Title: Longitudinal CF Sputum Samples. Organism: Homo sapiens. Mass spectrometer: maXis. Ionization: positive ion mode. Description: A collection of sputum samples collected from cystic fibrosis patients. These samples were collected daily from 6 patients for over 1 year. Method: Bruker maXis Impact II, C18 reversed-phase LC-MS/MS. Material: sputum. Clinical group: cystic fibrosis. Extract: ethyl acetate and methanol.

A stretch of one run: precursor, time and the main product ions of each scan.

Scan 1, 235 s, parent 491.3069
| m/z | rel. int. |
|---|---|
| 86.101 | 39 |
| 102.058 | 27 |
| 155.084 | 29 |
| 203.140 | 100 |
| 256.130 | 30 |
| 284.125 | 91 |
| 383.275 | 45 |
| 397.205 | 20 |
| 468.365 | 78 |
| 486.255 | 18 |

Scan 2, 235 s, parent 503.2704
| m/z | rel. int. |
|---|---|
| 120.084 | 40 |
| 169.098 | 27 |
| 197.091 | 42 |
| 201.126 | 40 |
| 214.118 | 51 |
| 230.080 | 42 |
| 329.143 | 100 |
| 397.207 | 41 |
| 417.243 | 24 |
| 451.231 | 23 |

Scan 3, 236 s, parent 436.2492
| m/z | rel. int. |
|---|---|
| 86.099 | 24 |
| 129.103 | 60 |
| 132.104 | 28 |
| 186.126 | 54 |
| 209.104 | 22 |
| 226.122 | 52 |
| 233.154 | 25 |
| 271.150 | 32 |
| 314.195 | 38 |
| 386.176 | 100 |

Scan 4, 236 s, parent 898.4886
| m/z | rel. int. |
|---|---|
| 242.113 | 7 |
| 294.182 | 6 |
| 438.235 | 19 |
| 439.235 | 6 |
| 654.308 | 23 |
| 749.376 | 6 |
| 754.433 | 20 |
| 755.436 | 7 |
| 767.389 | 28 |
| 898.487 | 100 |

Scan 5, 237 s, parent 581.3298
| m/z | rel. int. |
|---|---|
| 86.100 | 16 |
| 129.104 | 55 |
| 201.127 | 19 |
| 226.118 | 25 |
| 233.150 | 36 |
| 386.175 | 17 |
| 515.218 | 17 |
| 517.333 | 17 |
| 556.784 | 19 |
| 581.328 | 100 |

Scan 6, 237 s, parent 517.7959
| m/z | rel. int. |
|---|---|
| 102.057 | 18 |
| 120.083 | 51 |
| 132.104 | 16 |
| 173.130 | 100 |
| 177.103 | 20 |
| 201.088 | 63 |
| 201.123 | 31 |
| 243.139 | 16 |
| 279.170 | 23 |
| 499.328 | 24 |

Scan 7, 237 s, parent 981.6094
| m/z | rel. int. |
|---|---|
| 215.140 | 3 |
| 495.214 | 3 |
| 539.242 | 7 |
| 572.588 | 3 |
| 581.330 | 3 |
| 812.447 | 3 |
| 830.396 | 4 |
| 861.392 | 8 |
| 978.530 | 3 |
| 981.609 | 100 |

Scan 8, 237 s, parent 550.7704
| m/z | rel. int. |
|---|---|
| 120.084 | 25 |
| 129.106 | 24 |
| 132.104 | 31 |
| 143.120 | 42 |
| 189.124 | 100 |
| 229.119 | 77 |
| 253.098 | 33 |
| 300.154 | 34 |
| 318.163 | 33 |
| 514.201 | 26 |

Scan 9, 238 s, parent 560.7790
| m/z | rel. int. |
|---|---|
| 132.103 | 39 |
| 201.128 | 41 |
| 223.108 | 84 |
| 231.169 | 39 |
| 251.107 | 71 |
| 287.134 | 42 |
| 299.173 | 45 |
| 380.145 | 100 |
| 398.166 | 76 |
| 558.763 | 44 |

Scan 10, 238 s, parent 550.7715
| m/z | rel. int. |
|---|---|
| 86.100 | 25 |
| 110.074 | 35 |
| 132.104 | 58 |
| 143.121 | 39 |
| 189.124 | 100 |
| 229.117 | 43 |
| 253.092 | 44 |
| 300.157 | 22 |
| 318.170 | 22 |
| 514.201 | 21 |

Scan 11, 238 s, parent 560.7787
| m/z | rel. int. |
|---|---|
| 132.103 | 63 |
| 223.108 | 100 |
| 231.171 | 30 |
| 251.102 | 74 |
| 287.134 | 39 |
| 299.171 | 35 |
| 380.146 | 95 |
| 381.143 | 44 |
| 398.165 | 94 |
| 497.238 | 44 |

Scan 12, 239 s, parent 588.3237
| m/z | rel. int. |
|---|---|
| 120.082 | 30 |
| 132.103 | 11 |
| 233.165 | 100 |
| 261.159 | 37 |
| 460.246 | 20 |
| 494.267 | 15 |
| 515.778 | 13 |
| 573.326 | 17 |
| 575.321 | 12 |
| 588.323 | 33 |

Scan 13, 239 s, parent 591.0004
| m/z | rel. int. |
|---|---|
| 120.084 | 80 |
| 215.140 | 34 |
| 233.165 | 97 |
| 234.170 | 28 |
| 261.160 | 100 |
| 545.346 | 28 |
| 573.332 | 71 |
| 575.317 | 25 |
| 588.331 | 30 |
| 591.002 | 32 |

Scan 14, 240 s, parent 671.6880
| m/z | rel. int. |
|---|---|
| 120.083 | 24 |
| 136.078 | 14 |
| 215.141 | 11 |
| 229.148 | 9 |
| 263.139 | 100 |
| 264.144 | 21 |
| 318.128 | 12 |
| 669.312 | 17 |
| 669.700 | 11 |
| 669.836 | 13 |

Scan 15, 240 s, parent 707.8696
| m/z | rel. int. |
|---|---|
| 231.178 | 18 |
| 415.253 | 100 |
| 416.256 | 23 |
| 562.324 | 16 |
| 583.774 | 56 |
| 584.786 | 19 |
| 592.787 | 24 |
| 640.324 | 31 |
| 649.328 | 49 |
| 707.870 | 26 |

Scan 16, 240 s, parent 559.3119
| m/z | rel. int. |
|---|---|
| 132.104 | 31 |
| 223.108 | 92 |
| 231.170 | 30 |
| 251.102 | 72 |
| 287.134 | 20 |
| 380.145 | 100 |
| 381.145 | 24 |
| 398.166 | 64 |
| 493.228 | 30 |
| 497.234 | 22 |

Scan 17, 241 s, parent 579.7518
| m/z | rel. int. |
|---|---|
| 244.095 | 14 |
| 245.183 | 13 |
| 380.136 | 13 |
| 398.167 | 14 |
| 406.200 | 13 |
| 480.776 | 20 |
| 481.285 | 16 |
| 520.708 | 14 |
| 523.206 | 33 |
| 579.752 | 100 |

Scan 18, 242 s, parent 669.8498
| m/z | rel. int. |
|---|---|
| 120.083 | 22 |
| 166.088 | 24 |
| 263.139 | 100 |
| 264.142 | 32 |
| 313.154 | 25 |
| 352.188 | 23 |
| 539.245 | 37 |
| 587.300 | 22 |
| 613.811 | 23 |
| 669.853 | 48 |

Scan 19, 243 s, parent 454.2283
| m/z | rel. int. |
|---|---|
| 86.101 | 28 |
| 113.073 | 22 |
| 120.082 | 35 |
| 132.105 | 70 |
| 202.082 | 29 |
| 229.156 | 39 |
| 230.077 | 100 |
| 277.118 | 32 |
| 315.164 | 27 |
| 343.159 | 80 |

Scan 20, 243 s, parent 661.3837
| m/z | rel. int. |
|---|---|
| 171.112 | 29 |
| 185.095 | 31 |
| 201.122 | 23 |
| 215.141 | 92 |
| 280.162 | 24 |
| 299.169 | 100 |
| 362.208 | 26 |
| 415.254 | 92 |
| 418.241 | 20 |
| 446.236 | 41 |

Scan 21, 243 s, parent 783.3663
| m/z | rel. int. |
|---|---|
| 183.150 | 36 |
| 211.145 | 29 |
| 369.139 | 83 |
| 415.232 | 100 |
| 416.233 | 20 |
| 466.191 | 58 |
| 467.189 | 17 |
| 551.281 | 25 |
| 579.274 | 32 |
| 580.269 | 12 |

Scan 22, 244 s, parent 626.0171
| m/z | rel. int. |
|---|---|
| 132.107 | 26 |
| 226.084 | 19 |
| 229.159 | 17 |
| 375.724 | 16 |
| 400.193 | 16 |
| 551.994 | 17 |
| 619.783 | 20 |
| 622.025 | 16 |
| 623.034 | 47 |
| 626.017 | 100 |

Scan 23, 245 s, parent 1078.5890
| m/z | rel. int. |
|---|---|
| 325.184 | 9 |
| 453.244 | 17 |
| 524.281 | 9 |
| 641.358 | 100 |
| 642.360 | 39 |
| 762.421 | 18 |
| 763.416 | 14 |
| 890.458 | 10 |
| 961.521 | 11 |
| 1078.586 | 27 |

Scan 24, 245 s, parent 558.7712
| m/z | rel. int. |
|---|---|
| 129.103 | 16 |
| 185.126 | 21 |
| 187.111 | 18 |
| 243.135 | 19 |
| 245.187 | 11 |
| 314.170 | 22 |
| 486.737 | 12 |
| 509.232 | 22 |
| 509.740 | 11 |
| 558.768 | 100 |

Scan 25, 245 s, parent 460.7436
| m/z | rel. int. |
|---|---|
| 120.083 | 78 |
| 136.077 | 39 |
| 167.045 | 35 |
| 187.146 | 56 |
| 201.126 | 65 |
| 202.085 | 100 |
| 230.074 | 76 |
| 233.168 | 45 |
| 302.217 | 42 |
| 431.259 | 65 |

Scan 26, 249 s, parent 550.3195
| m/z | rel. int. |
|---|---|
| 146.121 | 18 |
| 187.155 | 18 |
| 203.063 | 16 |
| 229.156 | 100 |
| 243.127 | 18 |
| 259.092 | 17 |
| 293.183 | 22 |
| 330.134 | 16 |
| 457.238 | 20 |
| 472.240 | 17 |

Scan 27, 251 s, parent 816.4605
| m/z | rel. int. |
|---|---|
| 272.173 | 21 |
| 300.171 | 30 |
| 428.246 | 19 |
| 483.237 | 23 |
| 501.241 | 29 |
| 596.321 | 25 |
| 614.324 | 34 |
| 700.413 | 18 |
| 727.412 | 20 |
| 816.456 | 100 |

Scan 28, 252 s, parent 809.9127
| m/z | rel. int. |
|---|---|
| 167.090 | 12 |
| 229.155 | 23 |
| 231.170 | 26 |
| 415.254 | 100 |
| 416.260 | 13 |
| 520.238 | 12 |
| 562.325 | 45 |
| 751.355 | 18 |
| 751.880 | 17 |
| 809.909 | 91 |

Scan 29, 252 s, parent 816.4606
| m/z | rel. int. |
|---|---|
| 272.176 | 26 |
| 297.154 | 33 |
| 414.215 | 26 |
| 428.245 | 44 |
| 501.238 | 34 |
| 596.317 | 24 |
| 614.335 | 60 |
| 615.324 | 24 |
| 699.416 | 22 |
| 816.459 | 100 |

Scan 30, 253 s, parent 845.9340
| m/z | rel. int. |
|---|---|
| 415.253 | 43 |
| 730.858 | 19 |
| 787.902 | 14 |
| 807.989 | 14 |
| 843.128 | 24 |
| 843.378 | 41 |
| 843.628 | 100 |
| 843.879 | 59 |
| 844.119 | 29 |
| 845.925 | 78 |

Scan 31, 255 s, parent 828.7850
| m/z | rel. int. |
|---|---|
| 215.139 | 77 |
| 486.255 | 26 |
| 584.814 | 100 |
| 585.323 | 70 |
| 607.832 | 32 |
| 614.354 | 38 |
| 658.357 | 61 |
| 658.859 | 71 |
| 800.437 | 40 |
| 801.442 | 29 |

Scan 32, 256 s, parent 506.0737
| m/z | rel. int. |
|---|---|
| 86.100 | 22 |
| 129.103 | 31 |
| 157.097 | 22 |
| 171.111 | 19 |
| 181.101 | 20 |
| 187.145 | 100 |
| 188.147 | 20 |
| 215.139 | 22 |
| 240.133 | 19 |
| 272.163 | 28 |

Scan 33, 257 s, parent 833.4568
| m/z | rel. int. |
|---|---|
| 215.140 | 64 |
| 486.256 | 64 |
| 584.822 | 61 |
| 585.319 | 100 |
| 614.842 | 38 |
| 665.366 | 75 |
| 665.866 | 38 |
| 800.424 | 44 |
| 801.435 | 39 |
| 833.450 | 50 |

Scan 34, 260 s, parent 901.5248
| m/z | rel. int. |
|---|---|
| 215.140 | 20 |
| 243.125 | 15 |
| 261.150 | 14 |
| 415.212 | 40 |
| 416.223 | 14 |
| 528.314 | 34 |
| 529.288 | 15 |
| 641.380 | 38 |
| 770.430 | 16 |
| 901.527 | 100 |

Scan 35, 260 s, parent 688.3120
| m/z | rel. int. |
|---|---|
| 120.082 | 17 |
| 159.094 | 100 |
| 187.090 | 15 |
| 240.097 | 32 |
| 301.153 | 33 |
| 302.165 | 23 |
| 318.121 | 19 |
| 318.187 | 18 |
| 371.133 | 33 |
| 557.215 | 33 |

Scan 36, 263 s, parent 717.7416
| m/z | rel. int. |
|---|---|
| 213.096 | 8 |
| 363.211 | 8 |
| 488.797 | 8 |
| 536.312 | 7 |
| 572.341 | 8 |
| 588.237 | 9 |
| 604.973 | 7 |
| 668.033 | 8 |
| 716.091 | 7 |
| 717.741 | 100 |

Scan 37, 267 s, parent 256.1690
| m/z | rel. int. |
|---|---|
| 100.993 | 5 |
| 111.962 | 5 |
| 128.066 | 13 |
| 141.069 | 6 |
| 152.063 | 100 |
| 153.068 | 26 |
| 165.070 | 86 |
| 166.077 | 59 |
| 167.087 | 98 |
| 168.090 | 20 |

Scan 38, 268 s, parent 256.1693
| m/z | rel. int. |
|---|---|
| 128.063 | 6 |
| 139.056 | 2 |
| 152.064 | 100 |
| 153.065 | 9 |
| 165.071 | 98 |
| 166.079 | 55 |
| 167.086 | 83 |
| 167.130 | 2 |
| 168.090 | 22 |
| 169.065 | 3 |

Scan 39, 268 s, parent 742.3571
| m/z | rel. int. |
|---|---|
| 86.101 | 22 |
| 120.083 | 16 |
| 155.091 | 14 |
| 333.122 | 16 |
| 677.627 | 13 |
| 682.891 | 13 |
| 715.567 | 17 |
| 719.354 | 16 |
| 734.348 | 21 |
| 742.354 | 100 |

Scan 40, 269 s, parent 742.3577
| m/z | rel. int. |
|---|---|
| 120.082 | 51 |
| 520.237 | 48 |
| 712.873 | 44 |
| 723.752 | 54 |
| 731.516 | 44 |
| 734.845 | 59 |
| 734.997 | 45 |
| 740.066 | 70 |
| 740.779 | 53 |
| 742.360 | 100 |

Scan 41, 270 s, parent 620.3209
| m/z | rel. int. |
|---|---|
| 207.112 | 100 |
| 235.110 | 64 |
| 288.204 | 17 |
| 334.173 | 20 |
| 494.746 | 15 |
| 503.767 | 16 |
| 546.220 | 14 |
| 554.771 | 17 |
| 564.311 | 38 |
| 577.790 | 14 |

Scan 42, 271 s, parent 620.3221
| m/z | rel. int. |
|---|---|
| 129.111 | 27 |
| 207.113 | 100 |
| 208.119 | 28 |
| 235.106 | 81 |
| 302.162 | 28 |
| 499.666 | 27 |
| 503.261 | 30 |
| 564.311 | 66 |
| 565.301 | 27 |
| 620.316 | 45 |

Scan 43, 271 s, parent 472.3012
| m/z | rel. int. |
|---|---|
| 120.083 | 21 |
| 208.107 | 12 |
| 229.156 | 100 |
| 233.176 | 12 |
| 234.165 | 12 |
| 243.143 | 28 |
| 261.156 | 13 |
| 324.199 | 17 |
| 342.212 | 18 |
| 455.294 | 26 |

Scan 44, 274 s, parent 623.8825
| m/z | rel. int. |
|---|---|
| 157.098 | 12 |
| 185.088 | 9 |
| 187.145 | 47 |
| 188.148 | 7 |
| 199.111 | 7 |
| 215.140 | 18 |
| 229.157 | 8 |
| 302.172 | 6 |
| 339.175 | 5 |
| 622.031 | 100 |

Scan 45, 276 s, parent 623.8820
| m/z | rel. int. |
|---|---|
| 143.118 | 5 |
| 185.095 | 6 |
| 187.145 | 25 |
| 215.139 | 24 |
| 243.132 | 6 |
| 247.110 | 6 |
| 272.163 | 7 |
| 286.144 | 6 |
| 302.171 | 9 |
| 622.028 | 100 |

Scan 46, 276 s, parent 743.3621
| m/z | rel. int. |
|---|---|
| 246.091 | 17 |
| 333.117 | 9 |
| 462.183 | 14 |
| 480.188 | 15 |
| 579.250 | 10 |
| 677.327 | 17 |
| 677.827 | 9 |
| 734.335 | 10 |
| 735.360 | 9 |
| 743.366 | 100 |

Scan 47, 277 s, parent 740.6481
| m/z | rel. int. |
|---|---|
| 229.064 | 31 |
| 246.091 | 100 |
| 333.120 | 53 |
| 462.182 | 34 |
| 564.310 | 80 |
| 579.263 | 27 |
| 677.394 | 35 |
| 733.856 | 26 |
| 734.351 | 63 |
| 734.850 | 42 |

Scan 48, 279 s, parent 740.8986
| m/z | rel. int. |
|---|---|
| 246.109 | 56 |
| 288.211 | 67 |
| 315.110 | 56 |
| 333.117 | 100 |
| 564.308 | 56 |
| 620.320 | 52 |
| 677.409 | 41 |
| 711.637 | 38 |
| 727.161 | 37 |
| 734.350 | 40 |

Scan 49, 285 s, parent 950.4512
| m/z | rel. int. |
|---|---|
| 258.124 | 10 |
| 363.154 | 12 |
| 434.179 | 12 |
| 589.345 | 10 |
| 686.971 | 10 |
| 858.824 | 9 |
| 863.426 | 10 |
| 897.928 | 15 |
| 898.477 | 9 |
| 950.442 | 100 |

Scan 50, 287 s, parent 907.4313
| m/z | rel. int. |
|---|---|
| 425.272 | 10 |
| 682.359 | 16 |
| 718.178 | 10 |
| 719.297 | 10 |
| 770.410 | 12 |
| 788.892 | 10 |
| 796.012 | 10 |
| 813.409 | 10 |
| 816.138 | 11 |
| 907.436 | 100 |

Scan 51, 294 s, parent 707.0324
| m/z | rel. int. |
|---|---|
| 120.082 | 8 |
| 229.154 | 100 |
| 230.158 | 26 |
| 243.133 | 22 |
| 246.090 | 15 |
| 261.141 | 6 |
| 300.185 | 7 |
| 345.163 | 12 |
| 373.188 | 11 |
| 704.039 | 9 |

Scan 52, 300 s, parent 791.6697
| m/z | rel. int. |
|---|---|
| 120.083 | 24 |
| 184.074 | 19 |
| 221.119 | 14 |
| 603.548 | 15 |
| 605.551 | 81 |
| 606.550 | 100 |
| 741.318 | 17 |
| 743.356 | 18 |
| 789.739 | 19 |
| 791.667 | 46 |

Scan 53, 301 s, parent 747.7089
| m/z | rel. int. |
|---|---|
| 218.097 | 9 |
| 246.091 | 28 |
| 333.121 | 11 |
| 703.372 | 15 |
| 717.400 | 9 |
| 741.372 | 11 |
| 741.702 | 14 |
| 742.036 | 19 |
| 742.370 | 9 |
| 747.703 | 100 |

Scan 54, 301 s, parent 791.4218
| m/z | rel. int. |
|---|---|
| 120.068 | 14 |
| 605.544 | 69 |
| 606.551 | 78 |
| 607.557 | 10 |
| 663.379 | 12 |
| 761.662 | 10 |
| 762.185 | 12 |
| 786.406 | 11 |
| 789.768 | 13 |
| 791.420 | 100 |

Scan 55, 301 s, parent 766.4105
| m/z | rel. int. |
|---|---|
| 86.105 | 9 |
| 120.083 | 14 |
| 150.061 | 9 |
| 166.086 | 8 |
| 545.241 | 8 |
| 623.109 | 9 |
| 663.359 | 15 |
| 732.194 | 10 |
| 736.378 | 10 |
| 766.403 | 100 |

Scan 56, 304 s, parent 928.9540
| m/z | rel. int. |
|---|---|
| 183.084 | 5 |
| 277.034 | 6 |
| 373.190 | 7 |
| 618.276 | 8 |
| 848.142 | 5 |
| 863.402 | 11 |
| 863.897 | 5 |
| 906.464 | 5 |
| 926.996 | 7 |
| 928.955 | 100 |

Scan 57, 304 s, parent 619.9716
| m/z | rel. int. |
|---|---|
| 120.087 | 69 |
| 263.158 | 28 |
| 275.037 | 100 |
| 309.077 | 26 |
| 331.160 | 38 |
| 417.237 | 29 |
| 448.934 | 26 |
| 550.269 | 30 |
| 564.320 | 42 |
| 605.635 | 32 |

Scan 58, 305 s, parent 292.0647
| m/z | rel. int. |
|---|---|
| 123.002 | 7 |
| 124.009 | 2 |
| 128.064 | 7 |
| 129.072 | 15 |
| 158.978 | 100 |
| 159.981 | 9 |
| 160.975 | 53 |
| 205.101 | 2 |

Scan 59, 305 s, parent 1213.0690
| m/z | rel. int. |
|---|---|
| 129.073 | 7 |
| 275.038 | 100 |
| 276.044 | 18 |
| 277.036 | 58 |
| 278.037 | 10 |
| 279.036 | 6 |
| 292.060 | 12 |
| 294.063 | 8 |
| 922.002 | 28 |
| 923.002 | 8 |

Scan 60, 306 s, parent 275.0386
| m/z | rel. int. |
|---|---|
| 123.002 | 21 |
| 124.009 | 7 |
| 124.999 | 6 |
| 128.064 | 10 |
| 129.072 | 8 |
| 132.962 | 3 |
| 158.978 | 100 |
| 159.981 | 8 |
| 160.975 | 50 |
| 205.102 | 3 |

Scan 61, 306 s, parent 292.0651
| m/z | rel. int. |
|---|---|
| 123.002 | 6 |
| 124.008 | 2 |
| 128.064 | 7 |
| 129.072 | 13 |
| 158.978 | 100 |
| 159.981 | 7 |
| 160.975 | 52 |
| 205.102 | 3 |

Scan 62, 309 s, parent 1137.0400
| m/z | rel. int. |
|---|---|
| 135.001 | 9 |
| 175.038 | 12 |
| 216.140 | 10 |
| 366.151 | 14 |
| 367.143 | 9 |
| 512.203 | 8 |
| 589.554 | 9 |
| 746.361 | 9 |
| 1134.962 | 10 |
| 1137.043 | 100 |

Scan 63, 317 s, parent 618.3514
| m/z | rel. int. |
|---|---|
| 86.097 | 100 |
| 217.138 | 49 |
| 231.165 | 59 |
| 253.117 | 47 |
| 376.136 | 50 |
| 471.292 | 56 |
| 505.184 | 54 |
| 519.220 | 68 |
| 529.101 | 46 |
| 552.815 | 49 |

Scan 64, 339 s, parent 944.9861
| m/z | rel. int. |
|---|---|
| 174.132 | 22 |
| 249.126 | 27 |
| 428.202 | 20 |
| 429.263 | 20 |
| 489.827 | 26 |
| 660.268 | 22 |
| 709.656 | 22 |
| 794.745 | 20 |
| 875.772 | 25 |
| 944.996 | 100 |

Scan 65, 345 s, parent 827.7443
| m/z | rel. int. |
|---|---|
| 136.081 | 20 |
| 137.082 | 13 |
| 253.118 | 100 |
| 412.256 | 8 |
| 525.330 | 10 |
| 673.753 | 9 |
| 731.423 | 8 |
| 736.434 | 9 |
| 737.713 | 11 |
| 753.323 | 9 |

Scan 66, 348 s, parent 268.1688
| m/z | rel. int. |
|---|---|
| 154.066 | 13 |
| 159.070 | 29 |
| 172.077 | 12 |
| 183.069 | 63 |
| 184.076 | 32 |
| 196.078 | 34 |
| 197.098 | 10 |
| 210.092 | 100 |
| 211.097 | 16 |
| 224.107 | 10 |

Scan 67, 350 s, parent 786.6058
| m/z | rel. int. |
|---|---|
| 95.089 | 9 |
| 136.081 | 13 |
| 184.073 | 44 |
| 265.247 | 15 |
| 339.279 | 12 |
| 341.308 | 15 |
| 352.278 | 11 |
| 603.536 | 33 |
| 604.540 | 16 |
| 605.553 | 100 |

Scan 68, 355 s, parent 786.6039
| m/z | rel. int. |
|---|---|
| 136.076 | 9 |
| 184.074 | 97 |
| 185.081 | 9 |
| 339.284 | 10 |
| 341.296 | 11 |
| 352.281 | 12 |
| 603.528 | 19 |
| 604.542 | 9 |
| 605.547 | 100 |
| 606.550 | 13 |

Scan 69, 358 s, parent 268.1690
| m/z | rel. int. |
|---|---|
| 159.069 | 52 |
| 172.077 | 18 |
| 183.069 | 38 |
| 184.076 | 47 |
| 185.084 | 11 |
| 196.076 | 33 |
| 198.092 | 15 |
| 210.092 | 100 |
| 211.098 | 24 |
| 268.169 | 10 |

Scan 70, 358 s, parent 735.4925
| m/z | rel. int. |
|---|---|
| 184.074 | 9 |
| 304.262 | 21 |
| 305.262 | 8 |
| 321.290 | 100 |
| 322.292 | 29 |
| 323.295 | 5 |
| 437.188 | 14 |
| 452.239 | 3 |
| 612.677 | 3 |
| 633.301 | 4 |

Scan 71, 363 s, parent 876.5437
| m/z | rel. int. |
|---|---|
| 282.288 | 16 |
| 343.198 | 22 |
| 437.186 | 21 |
| 462.251 | 14 |
| 462.342 | 100 |
| 463.340 | 48 |
| 484.323 | 17 |
| 833.785 | 19 |
| 872.902 | 14 |
| 873.154 | 18 |

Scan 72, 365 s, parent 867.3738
| m/z | rel. int. |
|---|---|
| 453.166 | 100 |
| 454.170 | 30 |
| 455.165 | 12 |
| 605.548 | 3 |

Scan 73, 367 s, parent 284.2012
| m/z | rel. int. |
|---|---|
| 159.071 | 100 |
| 160.076 | 20 |
| 172.077 | 53 |
| 173.081 | 15 |
| 184.079 | 28 |
| 186.092 | 23 |
| 198.090 | 79 |
| 201.114 | 11 |
| 212.112 | 12 |
| 284.199 | 65 |

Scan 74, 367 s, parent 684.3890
| m/z | rel. int. |
|---|---|
| 136.992 | 3 |
| 269.153 | 3 |
| 270.184 | 74 |
| 271.194 | 9 |
| 272.199 | 100 |
| 273.208 | 10 |
| 388.764 | 3 |
| 437.191 | 18 |
| 438.193 | 7 |
| 490.222 | 3 |

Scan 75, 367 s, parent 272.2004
| m/z | rel. int. |
|---|---|
| 158.061 | 6 |
| 159.069 | 100 |
| 160.073 | 15 |
| 168.082 | 4 |
| 172.077 | 54 |
| 173.081 | 12 |
| 184.076 | 36 |
| 185.082 | 11 |
| 186.091 | 7 |
| 272.200 | 70 |

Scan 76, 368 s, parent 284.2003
| m/z | rel. int. |
|---|---|
| 130.069 | 11 |
| 159.069 | 100 |
| 160.074 | 38 |
| 172.076 | 30 |
| 173.082 | 14 |
| 184.077 | 19 |
| 186.092 | 16 |
| 198.091 | 30 |
| 199.094 | 10 |
| 284.197 | 25 |

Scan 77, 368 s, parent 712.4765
| m/z | rel. int. |
|---|---|
| 125.100 | 3 |
| 191.175 | 4 |
| 201.135 | 3 |
| 250.258 | 4 |
| 280.263 | 100 |
| 281.270 | 25 |
| 298.274 | 16 |
| 437.195 | 21 |
| 438.195 | 5 |
| 519.060 | 3 |

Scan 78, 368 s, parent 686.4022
| m/z | rel. int. |
|---|---|
| 120.080 | 3 |
| 136.071 | 4 |
| 260.103 | 4 |
| 270.184 | 55 |
| 271.187 | 10 |
| 272.201 | 100 |
| 273.201 | 15 |
| 377.272 | 4 |
| 437.189 | 27 |
| 438.188 | 6 |

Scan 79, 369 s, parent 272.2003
| m/z | rel. int. |
|---|---|
| 159.069 | 100 |
| 160.073 | 14 |
| 168.082 | 11 |
| 172.077 | 64 |
| 173.081 | 12 |
| 184.077 | 75 |
| 185.082 | 21 |
| 186.091 | 11 |
| 270.185 | 8 |
| 272.200 | 50 |

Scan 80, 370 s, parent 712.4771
| m/z | rel. int. |
|---|---|
| 159.092 | 10 |
| 159.113 | 8 |
| 168.080 | 8 |
| 215.137 | 12 |
| 249.162 | 8 |
| 280.263 | 100 |
| 281.266 | 40 |
| 282.277 | 14 |
| 298.272 | 15 |
| 299.308 | 19 |

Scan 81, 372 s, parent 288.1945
| m/z | rel. int. |
|---|---|
| 130.067 | 18 |
| 158.062 | 32 |
| 159.069 | 100 |
| 160.074 | 25 |
| 162.057 | 17 |
| 172.078 | 54 |
| 186.093 | 50 |
| 187.097 | 10 |
| 214.127 | 10 |
| 288.194 | 53 |

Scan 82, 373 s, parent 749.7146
| m/z | rel. int. |
|---|---|
| 184.076 | 100 |
| 249.159 | 30 |
| 361.272 | 52 |
| 364.256 | 15 |
| 390.277 | 18 |
| 391.278 | 15 |
| 605.550 | 26 |
| 606.547 | 20 |
| 746.611 | 15 |
| 747.603 | 29 |

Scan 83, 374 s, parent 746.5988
| m/z | rel. int. |
|---|---|
| 136.077 | 11 |
| 184.073 | 100 |
| 249.161 | 13 |
| 339.290 | 6 |
| 355.244 | 6 |
| 437.191 | 8 |
| 603.534 | 15 |
| 605.549 | 28 |
| 606.544 | 15 |
| 655.369 | 5 |

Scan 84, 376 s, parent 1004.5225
| m/z | rel. int. |
|---|---|
| 136.076 | 23 |
| 283.128 | 100 |
| 295.110 | 21 |
| 343.195 | 24 |
| 414.166 | 98 |
| 415.173 | 23 |
| 513.237 | 45 |
| 701.296 | 18 |
| 965.499 | 20 |
| 1004.526 | 17 |

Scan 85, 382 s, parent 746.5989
| m/z | rel. int. |
|---|---|
| 129.107 | 6 |
| 133.108 | 5 |
| 184.074 | 100 |
| 185.078 | 16 |
| 339.278 | 5 |
| 437.204 | 5 |
| 438.192 | 5 |
| 603.528 | 15 |
| 605.549 | 21 |
| 606.553 | 7 |

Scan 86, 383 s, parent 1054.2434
| m/z | rel. int. |
|---|---|
| 197.101 | 7 |
| 202.087 | 7 |
| 358.172 | 100 |
| 359.173 | 30 |
| 360.175 | 7 |
| 472.260 | 7 |
| 866.186 | 8 |
| 950.290 | 9 |
| 1018.460 | 8 |
| 1054.241 | 11 |

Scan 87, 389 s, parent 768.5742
| m/z | rel. int. |
|---|---|
| 184.075 | 100 |
| 225.096 | 7 |
| 266.262 | 5 |
| 325.278 | 5 |
| 341.303 | 6 |
| 627.530 | 17 |
| 628.537 | 10 |
| 629.553 | 6 |
| 709.516 | 10 |
| 710.505 | 6 |

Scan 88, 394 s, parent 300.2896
| m/z | rel. int. |
|---|---|
| 159.070 | 51 |
| 160.075 | 15 |
| 172.077 | 100 |
| 173.081 | 43 |
| 184.075 | 38 |
| 186.092 | 14 |
| 205.186 | 9 |
| 264.266 | 27 |
| 282.274 | 35 |
| 298.216 | 48 |

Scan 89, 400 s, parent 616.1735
| m/z | rel. int. |
|---|---|
| 168.064 | 12 |
| 247.242 | 11 |
| 264.272 | 27 |
| 265.290 | 11 |
| 282.280 | 57 |
| 283.278 | 11 |
| 339.292 | 16 |
| 557.163 | 28 |
| 614.175 | 13 |
| 616.177 | 100 |

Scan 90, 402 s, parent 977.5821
| m/z | rel. int. |
|---|---|
| 313.272 | 32 |
| 339.289 | 28 |
| 436.282 | 19 |
| 454.291 | 100 |
| 455.301 | 11 |
| 496.335 | 19 |
| 499.281 | 12 |
| 518.315 | 8 |
| 524.294 | 9 |
| 526.299 | 8 |

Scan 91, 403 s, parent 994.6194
| m/z | rel. int. |
|---|---|
| 104.110 | 6 |
| 184.074 | 6 |
| 496.339 | 100 |
| 497.342 | 30 |
| 498.346 | 4 |
| 518.320 | 46 |
| 519.321 | 12 |
| 520.328 | 5 |
| 991.674 | 33 |
| 992.678 | 15 |

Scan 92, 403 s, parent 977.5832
| m/z | rel. int. |
|---|---|
| 104.110 | 7 |
| 313.272 | 5 |
| 436.273 | 8 |
| 454.294 | 14 |
| 478.325 | 8 |
| 496.338 | 100 |
| 497.338 | 26 |
| 498.349 | 8 |
| 518.321 | 17 |
| 519.323 | 6 |

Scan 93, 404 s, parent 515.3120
| m/z | rel. int. |
|---|---|
| 104.109 | 17 |
| 146.980 | 5 |
| 313.272 | 9 |
| 339.286 | 2 |
| 459.246 | 100 |
| 460.251 | 9 |
| 478.252 | 3 |
| 478.334 | 3 |
| 485.774 | 3 |
| 515.313 | 10 |

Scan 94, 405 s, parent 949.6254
| m/z | rel. int. |
|---|---|
| 104.111 | 14 |
| 184.075 | 9 |
| 339.283 | 9 |
| 459.250 | 10 |
| 496.339 | 100 |
| 497.339 | 71 |
| 518.328 | 25 |
| 519.329 | 8 |
| 787.138 | 9 |
| 878.220 | 7 |

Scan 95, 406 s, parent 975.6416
| m/z | rel. int. |
|---|---|
| 104.110 | 5 |
| 184.073 | 16 |
| 339.285 | 6 |
| 496.337 | 100 |
| 496.409 | 5 |
| 497.340 | 28 |
| 498.339 | 4 |
| 502.297 | 4 |
| 518.315 | 10 |
| 544.331 | 4 |

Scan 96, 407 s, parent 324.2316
| m/z | rel. int. |
|---|---|
| 159.070 | 100 |
| 160.073 | 9 |
| 172.076 | 87 |
| 173.084 | 34 |
| 184.076 | 16 |
| 185.084 | 9 |
| 186.090 | 16 |
| 198.093 | 16 |
| 199.096 | 10 |
| 324.231 | 67 |

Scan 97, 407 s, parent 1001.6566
| m/z | rel. int. |
|---|---|
| 104.111 | 3 |
| 184.075 | 61 |
| 339.289 | 16 |
| 340.299 | 7 |
| 496.336 | 3 |
| 504.337 | 4 |
| 522.352 | 100 |
| 523.351 | 26 |
| 524.363 | 10 |
| 544.335 | 9 |

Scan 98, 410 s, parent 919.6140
| m/z | rel. int. |
|---|---|
| 339.289 | 34 |
| 340.295 | 11 |
| 397.269 | 16 |
| 419.247 | 17 |
| 440.311 | 100 |
| 441.317 | 16 |
| 462.293 | 23 |
| 480.308 | 98 |
| 481.312 | 27 |
| 482.354 | 6 |

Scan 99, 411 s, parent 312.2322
| m/z | rel. int. |
|---|---|
| 130.070 | 15 |
| 159.070 | 100 |
| 160.074 | 40 |
| 170.062 | 8 |
| 172.076 | 91 |
| 184.076 | 34 |
| 185.079 | 10 |
| 186.094 | 20 |
| 198.095 | 11 |
| 312.232 | 70 |

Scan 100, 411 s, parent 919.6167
| m/z | rel. int. |
|---|---|
| 216.064 | 8 |
| 339.289 | 35 |
| 340.290 | 19 |
| 438.295 | 32 |
| 440.310 | 29 |
| 462.296 | 22 |
| 480.311 | 75 |
| 481.303 | 25 |
| 482.361 | 100 |
| 483.361 | 17 |
